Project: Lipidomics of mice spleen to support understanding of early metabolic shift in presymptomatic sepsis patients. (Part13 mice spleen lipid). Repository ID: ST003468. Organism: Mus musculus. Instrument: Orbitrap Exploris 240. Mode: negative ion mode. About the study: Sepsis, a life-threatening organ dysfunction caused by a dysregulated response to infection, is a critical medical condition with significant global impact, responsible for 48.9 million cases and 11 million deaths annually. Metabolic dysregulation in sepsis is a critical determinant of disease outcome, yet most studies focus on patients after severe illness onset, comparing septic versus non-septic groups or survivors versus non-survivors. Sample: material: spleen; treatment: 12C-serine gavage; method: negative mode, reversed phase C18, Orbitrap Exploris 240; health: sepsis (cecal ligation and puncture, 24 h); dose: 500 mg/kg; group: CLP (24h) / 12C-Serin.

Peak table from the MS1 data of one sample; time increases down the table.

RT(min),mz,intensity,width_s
13.04,1055.091,1.7e5,5
13.04,1138.066,1.5e5,7
13.05,1110.118,4.7e5,8
13.05,1127.172,1.6e5,7
13.06,1162.051,3.2e5,7
13.06,1152.020,3.1e5,5
13.06,1090.156,3.0e5,7
13.06,1150.020,2.2e5,6
13.06,1037.196,1.4e5,7
13.08,970.192,5.8e5,7
13.08,803.105,3.2e5,8
13.08,310.931,2.0e5,73
13.08,718.539,1.9e5,7
13.08,728.559,1.4e5,8
13.08,880.142,1.2e5,9
13.09,1160.052,2.7e5,7
13.09,1065.136,2.6e5,8
13.09,1252.103,1.4e5,5
13.10,1088.152,2.8e5,8
13.10,1091.154,2.1e5,6
13.11,752.340,3.7e5,4
13.11,1152.188,1.9e5,5
13.12,1119.208,3.1e5,3
13.12,681.511,1.9e5,4
13.12,492.109,1.9e5,28
13.12,1181.205,1.3e5,5
13.12,762.369,1.2e5,4
13.13,938.109,2.1e5,4
13.13,1233.193,1.9e5,6
13.13,928.080,1.6e5,3
13.13,917.184,1.5e5,3
13.14,339.200,3.2e5,12
13.14,1291.168,2.3e5,8
13.14,1214.157,1.4e5,5
13.15,1064.137,4.0e5,8
13.15,683.172,3.4e5,3
13.15,1147.094,2.1e5,5
13.16,1201.190,4.8e5,7
13.16,1203.133,4.4e5,6
13.16,1235.143,3.7e5,7
13.16,288.936,3.3e5,158
13.17,1216.102,7.5e5,6
13.17,800.625,6.6e5,5
13.17,868.644,5.1e5,3
13.17,1218.102,4.9e5,7
13.17,440.888,3.8e5,8
13.17,1201.121,3.0e5,10
13.17,858.622,2.8e5,16
13.18,1124.269,5.9e5,5
13.18,752.559,5.1e5,6
13.18,982.118,4.8e5,4
13.18,1238.145,4.6e5,10
13.18,201.071,4.4e5,5
13.18,1227.147,3.5e5,6
13.18,803.196,3.4e5,3
13.18,1214.105,3.3e5,5
13.19,936.113,9.4e5,4
13.19,812.542,9.3e5,5
13.19,203.074,8.5e5,4
13.19,954.124,5.8e5,5
13.19,1163.215,5.5e5,3
13.19,227.495,4.9e5,5
13.19,1204.134,4.3e5,6
13.19,1211.266,4.2e5,5
13.19,1242.137,3.3e5,6
13.21,1198.189,1.0e6,7
13.21,1154.191,6.4e5,4
13.21,1217.103,4.8e5,6
13.21,636.558,4.5e5,3
13.21,1085.218,4.4e5,4
13.21,1026.233,4.3e5,5
13.21,981.117,4.1e5,5
13.21,1144.155,3.4e5,6
13.22,1086.216,5.8e5,4
13.22,1006.168,5.7e5,3
13.22,1240.139,5.5e5,6
13.22,325.184,5.5e5,21
13.22,953.122,5.4e5,5
13.23,1063.137,7.9e5,4
13.23,1061.138,6.4e5,7
13.24,1381.856,4.8e5,4
13.24,991.204,3.1e5,3
13.25,662.573,5.7e5,4
13.25,764.559,3.4e5,4
13.25,652.544,2.5e5,3
13.26,1202.118,2.4e5,3
13.27,1088.127,7.4e5,11
13.27,843.661,5.7e5,5
13.27,1213.155,4.0e5,16
13.27,1355.841,2.1e5,4
13.28,1289.171,5.6e5,16
13.28,820.585,4.4e5,5
13.28,1293.167,4.0e5,13
13.28,210.950,2.6e5,21
13.28,256.955,2.2e5,14
13.28,846.563,2.1e5,5
13.28,911.650,1.4e5,5
13.28,1172.087,1.2e5,3
13.29,1161.219,1.0e6,4
13.29,857.675,7.1e5,5
13.29,817.644,4.4e5,4
13.29,794.570,4.0e5,5
13.29,1221.185,3.7e5,5
13.29,1101.093,2.0e5,5
13.29,1319.271,1.6e5,3
13.29,1040.214,1.5e5,5
13.29,1132.134,1.5e5,7
13.29,607.328,1.5e5,8
13.29,321.904,1.4e5,7
13.29,263.889,1.3e5,7
13.30,1083.185,7.7e5,5
13.30,1031.190,6.7e5,5
13.30,950.164,3.5e5,5
13.30,493.242,3.2e5,14
13.30,1057.225,1.9e5,4
13.30,1368.184,1.5e5,5
13.30,231.932,1.4e5,6
13.31,842.628,1.0e6,4
13.31,920.643,7.2e5,4
13.31,770.570,5.0e5,8
13.31,869.647,3.8e5,5
13.31,949.163,2.8e5,7
13.31,1024.179,2.7e5,4
13.32,1292.168,5.6e5,14
13.32,804.590,3.8e5,5
13.32,1214.154,2.9e5,14
13.32,221.025,2.9e5,23
13.32,1041.202,2.4e5,4
13.32,1236.146,2.3e5,4
13.32,988.630,1.4e5,3
13.34,221.843,2.5e5,18
13.34,299.002,2.2e5,15
13.34,207.837,1.9e5,15
13.34,492.109,1.6e5,7
13.34,705.579,1.5e5,3
13.34,868.643,1.5e5,3
13.35,688.589,5.7e5,4
13.35,219.845,3.0e5,14
13.35,678.559,2.1e5,3
13.35,261.892,1.9e5,5
13.35,502.137,1.8e5,12
13.35,504.135,1.5e5,8
13.37,609.557,4.2e5,5
13.37,1239.165,3.1e5,13
13.37,1211.156,2.7e5,15
13.37,1252.103,2.6e5,8
13.37,508.876,1.8e5,16
13.37,817.158,1.5e5,5
13.38,1233.199,6.9e5,14
13.38,1235.162,2.3e5,4
13.38,1150.025,2.0e5,5
13.38,259.934,1.9e5,7
13.38,341.049,1.7e5,13
13.38,1098.206,1.7e5,4
13.38,626.548,1.6e5,8
13.39,792.613,6.7e5,5
13.39,1097.155,2.5e5,5
13.39,1122.208,2.4e5,6
13.39,1100.196,2.0e5,10
13.39,343.994,1.8e5,11
13.39,365.884,1.7e5,5
13.39,1312.071,1.6e5,12
13.39,229.921,1.5e5,10
13.39,846.608,1.3e5,5
13.40,1162.053,1.0e6,5
13.40,935.112,9.6e5,5
13.40,846.562,8.1e5,4
13.40,1160.054,6.3e5,5
13.40,953.124,5.1e5,4
13.40,1174.194,3.3e5,11
13.40,843.659,2.9e5,5
13.40,1250.105,2.6e5,6
13.40,618.221,1.3e5,8
13.40,1131.134,1.3e5,10
13.41,936.112,1.0e6,5
13.41,1170.083,4.2e5,5
13.41,1151.024,3.5e5,4
13.41,828.591,2.7e5,3
13.41,1242.075,2.5e5,7
13.41,1115.057,2.0e5,6
13.41,1159.168,1.7e5,12
13.41,494.106,1.4e5,14
13.41,808.586,1.3e5,3
13.42,1179.191,9.1e5,12
13.42,1019.221,8.3e5,3
13.42,745.137,3.3e5,3
13.42,1212.156,3.2e5,25
13.42,1237.148,2.9e5,10
13.42,1240.168,2.8e5,12
13.42,1099.164,2.7e5,4
13.42,914.550,2.6e5,5
13.42,1098.160,2.3e5,3
13.42,1133.134,1.5e5,7
13.43,743.139,4.5e5,4
13.43,818.627,2.3e5,6
13.43,943.204,1.8e5,3
13.44,995.259,6.6e5,3
13.44,1178.776,3.7e5,3
13.44,910.654,2.7e5,7
13.47,692.339,7.1e5,3
